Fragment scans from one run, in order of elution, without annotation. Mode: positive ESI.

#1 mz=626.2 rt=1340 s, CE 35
       m/e         RA
     181.2          4
     381.2          5
     382.3          6
     395.3         14
     397.1          6
     411.1          7
     413.3         60
     414.3         13
     415.1         17
     591.0         27
     593.3         16
     594.4          5
     607.3        100
     608.4         43
     609.4          9

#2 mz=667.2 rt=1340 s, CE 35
       m/e         RA
     217.3         17
     330.3         27
     383.1         24
     401.2         29
     411.3         19
     418.9         13
     485.0         17
     528.3         14
     541.6         13
     615.2         21
     617.3         14
     631.2         55
     633.2         12
     634.3         12
     635.4         29
     636.6         26
     641.8         20
     647.3         35
     648.3        100
     649.1         65
     650.0         38
     652.0         20

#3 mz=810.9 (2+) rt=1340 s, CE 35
       m/e         RA
     308.2          6
     666.1         30
     667.0          7
     680.1         94
     681.0         23
     722.7         32
     727.7          6
     728.7          5
     736.4        100
     737.1         92
     738.1          6
     788.1         34
     789.0         11
     792.9          5
     793.6         11
     994.5          9
    1065.5         12
    1066.6          7
    1164.6         38
    1165.6         22
    1221.6         18
    1222.6         13

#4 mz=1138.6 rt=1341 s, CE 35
       m/e         RA
     381.3          7
     421.3         24
     422.4          8
     439.3         51
     440.4          8
     457.2         71
     458.4         19
     579.2          4
     597.3         27
     598.5          7
     601.3          5
     615.3        100
     616.4         21
     633.2          9
     777.3          6
     794.6         11
     795.3          6
     975.0         15
    1081.6         37
    1082.7         16
    1121.7         18
    1122.7          6

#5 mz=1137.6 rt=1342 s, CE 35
       m/e         RA
     403.4          4
     411.3          7
     421.4         29
     439.4         39
     457.3         69
     579.2          6
     597.3         17
     601.3          5
     615.3        100
     618.9          6
     633.2         12
     795.1          6
     975.2         17
    1081.7         35
    1121.7         14

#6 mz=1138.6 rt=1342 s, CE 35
       m/e         RA
     421.4         36
     422.4          5
     439.3         47
     440.4         14
     457.3         81
     458.3         19
     579.3          7
     597.3         26
     598.3          8
     615.3        100
     616.4         26
     619.0          8
     633.2         16
     777.2          8
     794.7         13
     795.3          6
     975.1         15
    1053.7          6
    1081.7         53
    1082.7         14
    1121.7         17
    1122.8          9

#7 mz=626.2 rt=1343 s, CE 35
       m/e         RA
     195.1          6
     381.3          9
     395.3         17
     397.3          7
     410.8          5
     413.2         64
     414.3         22
     415.2         13
     590.4         11
     591.1         20
     593.4         15
     607.4        100
     608.4         45
     609.3          7

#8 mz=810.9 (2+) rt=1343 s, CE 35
       m/e         RA
     666.1         27
     679.8         55
     680.6         48
     681.5          8
     722.4         14
     723.2         16
     727.7          9
     728.5          6
     736.4        100
     737.1         94
     738.1          9
     787.9         14
     788.6         15
     793.3         16
     994.4          9
    1065.6         16
    1066.6          6
    1164.6         41
    1165.6         22
    1166.6          7
    1221.6         17
    1222.7         10

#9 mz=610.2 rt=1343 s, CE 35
       m/e         RA
     195.2         15
     236.2         10
     365.2         14
     368.4          9
     396.3          7
     397.3         96
     398.3         24
     436.2         13
     448.2        100
     449.3         22
     577.3         20
     578.3         10
     591.0         10
     592.4          8

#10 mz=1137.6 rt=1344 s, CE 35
       m/e         RA
     403.6          7
     421.5         18
     439.4         20
     457.3         60
     579.4          7
     597.4         16
     615.3         51
     616.5          7
     618.8          6
     633.3         10
     777.2          4
     794.2          5
     795.0          5
     849.2          4
     879.6          4
     914.6          4
     975.2         19
    1081.6        100
    1082.2          8
    1104.6          6
    1121.8         54

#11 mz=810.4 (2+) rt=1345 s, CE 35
       m/e         RA
     439.3          6
     456.3          6
     666.1         27
     667.1          5
     679.8         70
     680.5         54
     722.4         18
     723.0         21
     727.7          7
     736.4        100
     737.1         86
     738.1         11
     788.1         20
     788.8          7
     793.7          8
     994.4         10
     995.6          6
    1065.5         19
    1164.6         36
    1165.6         16
    1221.6         15
    1222.7         10

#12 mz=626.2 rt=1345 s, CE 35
       m/e         RA
     325.3          6
     381.2          7
     395.2         14
     396.3          5
     397.4          6
     411.2          5
     413.3         51
     414.3         14
     415.1          9
     589.2          8
     590.1         11
     591.1         23
     593.3         11
     594.4          5
     607.3        100
     608.4         32
     609.5          9

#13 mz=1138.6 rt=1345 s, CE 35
       m/e         RA
     439.4         15
     440.4          4
     457.3         18
     597.4          6
     615.3         32
     616.4         12
     975.2          8
    1010.5          4
    1053.7          4
    1081.6        100
    1082.6         26
    1121.7         26
    1122.7         12

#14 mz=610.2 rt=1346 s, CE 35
       m/e         RA
     195.1         20
     236.1          9
     365.2         13
     366.3          5
     368.3          9
     396.6         12
     397.3        100
     398.3         23
     434.2          4
     436.3         14
     448.2         97
     449.3         28
     577.3         25
     578.4          8
     591.0          9

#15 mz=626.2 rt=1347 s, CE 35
       m/e         RA
     195.2          5
     325.2          9
     381.4          7
     395.3         13
     396.3          6
     413.3         41
     414.3         10
     415.1          8
     589.0         19
     590.1         19
     591.0         14
     593.3         15
     594.2          5
     607.3        100
     608.3         35
     609.3          5

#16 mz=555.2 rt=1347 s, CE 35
       m/e         RA
     177.3         23
     216.9         13
     225.2         35
     251.2         29
     289.3         15
     311.4         61
     371.3         17
     376.1         18
     394.6         16
     396.5         19
     408.5         25
     468.5         15
     483.9         40
     489.3         30
     501.0         19
     504.3         66
     509.8         27
     517.5         28
     519.1         22
     537.0        100
     538.1         46
     539.5         41

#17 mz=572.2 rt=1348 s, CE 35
       m/e         RA
     165.1          5
     207.0         43
     225.2         71
     243.0        100
     351.2         22
     368.6         72
     386.5         14
     387.1         62
     483.0          9
     491.9          5
     541.6         51
     542.5          9
     554.5         17
     561.6          8

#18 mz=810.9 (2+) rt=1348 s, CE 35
       m/e         RA
     666.1         16
     680.1         64
     681.1         15
     722.7         15
     727.9          8
     736.6        100
     737.5         18
     788.1         13
     793.2          6
     794.1          5
     995.4          4
    1065.5          8
    1066.6          5
    1164.6         16
    1165.6          9
    1221.6          6
    1222.6          7

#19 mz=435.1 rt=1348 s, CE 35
       m/e         RA
     271.1        100
     272.1         24
     273.2         46
     315.2          7
     381.2          5
     399.2          9
     417.1         30

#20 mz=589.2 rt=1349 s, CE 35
       m/e         RA
     175.1         28
     201.1          8
     291.2         13
     311.3          9
     323.2         71
     324.4         10
     325.2        100
     326.3          6
     341.0          6
     365.2          4
     541.2          7
     559.1          9
     571.3          5

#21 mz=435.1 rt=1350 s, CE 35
       m/e         RA
     271.1        100
     272.1         25
     273.2         70
     315.2          4
     381.0          8
     399.1          7
     417.1         38

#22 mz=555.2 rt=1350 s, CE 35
       m/e         RA
     189.1         55
     207.2         60
     240.1         48
     250.6         31
     271.3         53
     279.7         51
     307.9         38
     342.6         34
     392.4         61
     426.9         51
     457.2         44
     488.4        100
     492.0         65
     509.9         48
     518.7         88
     522.4         59
     523.9         37
     536.3         81
     537.1         60
     538.1         83
     545.4         44
     547.4         68

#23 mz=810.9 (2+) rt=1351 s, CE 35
       m/e         RA
     665.8         11
     666.6          9
     679.9         43
     680.6         30
     722.7         18
     736.6        100
     737.5         15
     738.1          7
     788.0         10
     788.6          7
     793.3          5
     994.6          4
    1065.6          8
    1066.6          5
    1164.5         19
    1165.6         11
    1221.6          9
    1222.7          7

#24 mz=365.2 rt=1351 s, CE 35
       m/e         RA
     301.2         31
     319.1         35
     329.1        100
     330.2          8
     347.1         18

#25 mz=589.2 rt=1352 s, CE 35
       m/e         RA
     175.2         25
     201.2          6
     291.2         13
     311.2          8
     323.2         73
     324.2          7
     325.2        100
     326.2          9
     341.1          5
     523.0          5
     541.3          4
     553.3          4
     559.1         10
     571.1          5

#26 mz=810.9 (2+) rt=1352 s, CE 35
       m/e         RA
     665.9          9
     666.7          8
     680.1         59
     681.1          9
     722.7         14
     727.6          7
     736.6        100
     737.6         20
     788.1         16
     793.3         10
     794.2          5
    1065.6          8
    1066.5          5
    1164.6         20
    1165.7         11
    1221.5          9
    1222.6          8

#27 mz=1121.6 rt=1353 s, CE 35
       m/e         RA
     421.3          6
     439.4          9
     457.4         12
     615.3         13
     666.4          6
     863.7          6
     975.1         13
     980.8          4
     994.6         10
    1065.8        100
    1102.4         10
    1103.6          9
    1105.8         19

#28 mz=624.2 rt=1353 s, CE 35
       m/e         RA
     195.2          4
     323.2          9
     325.2         60
     326.3          5
     341.2         22
     381.3          6
     395.4          8
     411.3          7
     413.3         32
     588.3          8
     589.0        100
     590.1         11
     593.3         12
     607.3         81

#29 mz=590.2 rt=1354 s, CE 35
       m/e         RA
     175.1         30
     176.3          5
     201.1          8
     255.2          5
     291.2          8
     311.2         10
     323.2         74
     324.4         23
     325.2        100
     326.2         15
     341.0         10
     559.1         11
     571.2          5

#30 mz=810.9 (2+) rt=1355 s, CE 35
       m/e         RA
     666.1         21
     680.1         62
     681.1         11
     722.4         10
     723.0         12
     728.2          6
     736.7        100
     737.6         23
     788.1         16
     793.8          7
    1065.6          9
    1066.5          5
    1164.6         22
    1165.5         12
    1166.6          4
    1221.6         11
    1222.7          6

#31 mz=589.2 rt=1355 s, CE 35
       m/e         RA
     175.1         19
     199.1          5
     201.2          8
     255.2          8
     291.2         11
     311.2         12
     323.3         80
     324.4         15
     325.2        100
     326.2          9
     341.3          7
     541.3          8
     553.2          5
     559.2          8
     571.3          5

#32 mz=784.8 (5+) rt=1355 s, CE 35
       m/e         RA
     765.1         16
     909.2          6
     919.3          6
     938.4          9
     943.9         25
     944.7         18
     949.1          4
     951.2          5
     952.1         12
     955.7         75
     956.5        100

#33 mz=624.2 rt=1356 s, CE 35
       m/e         RA
     195.2          8
     219.1          8
     235.1         16
     271.2          8
     311.3          8
     323.3         13
     325.3         37
     341.2         87
     342.3          4
     381.3         13
     395.3         18
     411.3          8
     413.2         63
     448.4          7
     553.2          6
     570.6          5
     588.5         28
     589.1         87
     590.3          4
     593.5         18
     606.8         75
     607.5        100

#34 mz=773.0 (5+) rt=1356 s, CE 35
       m/e         RA
     753.7         13
     895.4          5
     904.9          9
     924.5          4
     929.8         42
     930.7          5
     934.4          5
     935.3          7
     938.0         10
     938.9          7
     941.5        100
     942.3         92

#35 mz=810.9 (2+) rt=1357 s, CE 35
       m/e         RA
     665.9         14
     666.6          9
     680.1         66
     681.1         10
     722.6         15
     723.4          5
     727.7          5
     736.6        100
     737.6         17
     787.9         11
     788.6         11
     793.4          6
    1065.6          6
    1066.7          6
    1164.6         20
    1165.5         13
    1221.6          7
    1222.6          6

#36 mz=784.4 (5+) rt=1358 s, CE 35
       m/e         RA
     938.1          5
     943.9         18
     944.6          7
     951.9          7
     955.5         13
     956.2        100

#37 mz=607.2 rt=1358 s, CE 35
       m/e         RA
     195.1          4
     219.2          8
     235.1          6
     271.3          8
     291.2          8
     323.2         18
     325.2         11
     341.3         50
     363.2         10
     364.2          5
     393.2          6
     395.3        100
     396.3         25
     589.1         13
     593.3          5

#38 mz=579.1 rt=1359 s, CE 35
       m/e         RA
     177.2         52
     255.3          5
     367.3         48
     385.1         19
     393.1         11
     410.5          5
     411.3          9
     506.6          5
     521.1          4
     547.3          7
     549.4         11
     551.5          6
     560.1          8
     560.9        100
     562.0          7

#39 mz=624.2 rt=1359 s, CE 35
       m/e         RA
     187.2          5
     195.2          5
     219.0          7
     235.0         13
     301.2         13
     323.3         14
     325.4         13
     341.2         92
     343.2          7
     363.5          4
     381.3          8
     395.2         23
     411.3          8
     412.5          5
     413.3         52
     559.0          4
     571.1          5
     589.0         43
     593.3         15
     606.6         51
     607.3        100
     608.4          6

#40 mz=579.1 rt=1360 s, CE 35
       m/e         RA
     177.2        100
     195.1         14
     267.0          5
     293.1          5
     332.6          5
     363.5          9
     367.2         58
     368.2         11
     385.0         34
     393.1         11
     410.9         16
     418.2          7
     521.0         24
     547.2         11
     548.3          9
     549.2         10
     549.8         10
     550.7         18
     560.4         41
     561.1         61
     562.4         10
     569.4         15

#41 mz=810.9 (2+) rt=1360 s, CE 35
       m/e         RA
     666.2         14
     680.1         54
     681.0         11
     722.6         15
     728.1          5
     736.6        100
     737.6         19
     788.1         16
     793.3          9
     994.6          4
    1065.5          9
    1066.6          5
    1164.6         19
    1165.6         14
    1221.6          7
    1222.5          7

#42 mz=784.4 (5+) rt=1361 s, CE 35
       m/e         RA
     765.0          7
     919.1          7
     937.8          4
     943.9         20
     944.8          7
     949.1          4
     952.0          6
     952.9          4
     955.9        100
     956.7         39

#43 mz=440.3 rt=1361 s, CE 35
       m/e         RA
     145.0          6
     163.0         14
     217.1          8
     223.0          5
     225.1          7
     241.0         13
     243.2         10
     255.3          5
     259.0         53
     273.3          8
     277.0         14
     294.9        100
     404.8          7

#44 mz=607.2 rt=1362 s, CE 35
       m/e         RA
     175.1          5
     265.3          5
     271.1          4
     323.3         10
     325.2          6
     341.3         35
     363.3         13
     365.3          5
     381.1          5
     393.2          5
     395.3        100
     396.4         28
     397.4          6
     571.0          4
     576.2          5
     589.0         12

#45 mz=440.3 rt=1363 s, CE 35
       m/e         RA
     145.1          8
     162.9         12
     217.1          8
     223.0          4
     225.1          6
     241.0         11
     243.2         12
     259.0         58
     273.0         10
     277.0         17
     294.9        100
     312.8          6
     422.6          4

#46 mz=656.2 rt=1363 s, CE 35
       m/e         RA
     207.2        100
     397.2          5
     415.0         27
     432.5          6
     440.9         19
     621.0         92
     638.4          4

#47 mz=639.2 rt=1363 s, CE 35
       m/e         RA
     181.2          8
     206.3          8
     207.2        100
     385.0          5
     397.2          6
     415.0         17
     441.1          5
     607.5         13
     608.5         15
     621.0         56

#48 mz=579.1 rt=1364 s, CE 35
       m/e         RA
     177.1         58
     184.1          6
     207.2         17
     277.4          5
     327.2          5
     334.5          9
     335.3          8
     367.2         84
     385.0         18
     393.2         16
     399.4          9
     411.1         14
     416.3         13
     433.5          6
     475.4          7
     521.5          7
     547.3         19
     548.3          6
     549.7         11
     561.0        100
     562.3          7
     568.9          5

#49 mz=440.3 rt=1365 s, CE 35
       m/e         RA
     145.2          5
     163.0         12
     217.1          9
     225.2          6
     241.0         11
     243.2         11
     255.2          4
     259.0         49
     273.2          7
     277.0         14
     295.0        100
     404.6          6

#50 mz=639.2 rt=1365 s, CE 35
       m/e         RA
     181.1          7
     206.1          5
     207.1        100
     397.1          5
     415.1         13
     441.0          6
     607.4          6
     621.1         41

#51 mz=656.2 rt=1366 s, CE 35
       m/e         RA
     207.1        100
     397.2         10
     414.5          8
     415.2         20
     432.6          7
     441.0         10
     620.9         96
     638.3          6

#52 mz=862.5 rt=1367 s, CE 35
       m/e         RA
     259.1          4
     294.9          9
     440.2        100

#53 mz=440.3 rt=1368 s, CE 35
       m/e         RA
     145.1          7
     163.0         14
     217.0          9
     223.0          5
     225.2          8
     241.1         11
     243.1         12
     258.9         52
     273.3          8
     277.0         15
     295.0        100
     404.9          4

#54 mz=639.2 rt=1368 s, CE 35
       m/e         RA
     181.2          9
     207.2        100
     397.2          5
     415.0         24
     441.1          7
     607.4          6
     620.9         45

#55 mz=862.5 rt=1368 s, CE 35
       m/e         RA
     294.6          5
     295.2          5
     440.1        100
     621.2          4

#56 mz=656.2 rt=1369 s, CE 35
       m/e         RA
     207.1        100
     397.2          8
     414.6         14
     415.2         26
     432.8          6
     441.0         15
     620.5         18
     621.1         64
     638.6          9

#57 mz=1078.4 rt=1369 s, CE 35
       m/e         RA
     397.2         10
     415.0         16
     422.9          5
     440.0        100
     440.9         14
     579.0          8
     621.0         53
     638.3         25
     638.9          9
     655.7          9
     811.5         14
     812.7          5

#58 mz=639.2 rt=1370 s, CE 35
       m/e         RA
     181.1          7
     207.2        100
     385.2          4
     397.2          7
     415.1         14
     441.1          7
     607.4          5
     621.0         32

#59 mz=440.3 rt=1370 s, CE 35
       m/e         RA
     145.1          6
     163.0         12
     207.2          4
     217.0          9
     223.0          4
     225.2          6
     241.1         12
     243.2         12
     255.3          6
     259.0         49
     273.0          7
     277.1         13
     294.9        100
     312.9          5
     404.7          6

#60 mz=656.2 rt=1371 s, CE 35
       m/e         RA
     207.2        100
     397.1          8
     415.0         30
     441.1         16
     620.5         17
     621.1         75
     638.7          5

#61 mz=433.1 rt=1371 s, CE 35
       m/e         RA
     181.1         34
     271.1         17
     397.2         20
     415.0        100

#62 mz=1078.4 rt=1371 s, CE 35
       m/e         RA
     405.1          5
     415.0         15
     422.7         10
     440.1        100
     579.3          5
     619.3          4
     621.0         76
     638.6         41
     880.6          5
     893.6          5
     964.9          5
     970.7         87
     973.4         20
     980.2         10
     981.5         11
    1035.2          6

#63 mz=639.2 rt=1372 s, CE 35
       m/e         RA
     181.1         12
     206.4          8
     207.2        100
     397.2          7
     415.1         25
     441.0          6
     607.2          9
     621.0         63

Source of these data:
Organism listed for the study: Glycine max
Acquired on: LTQ-FT (Thermo Fisher Scientific)
Run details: organism: Glycine max; cultivar: Koitozairai; tissue: green seed
Dataset: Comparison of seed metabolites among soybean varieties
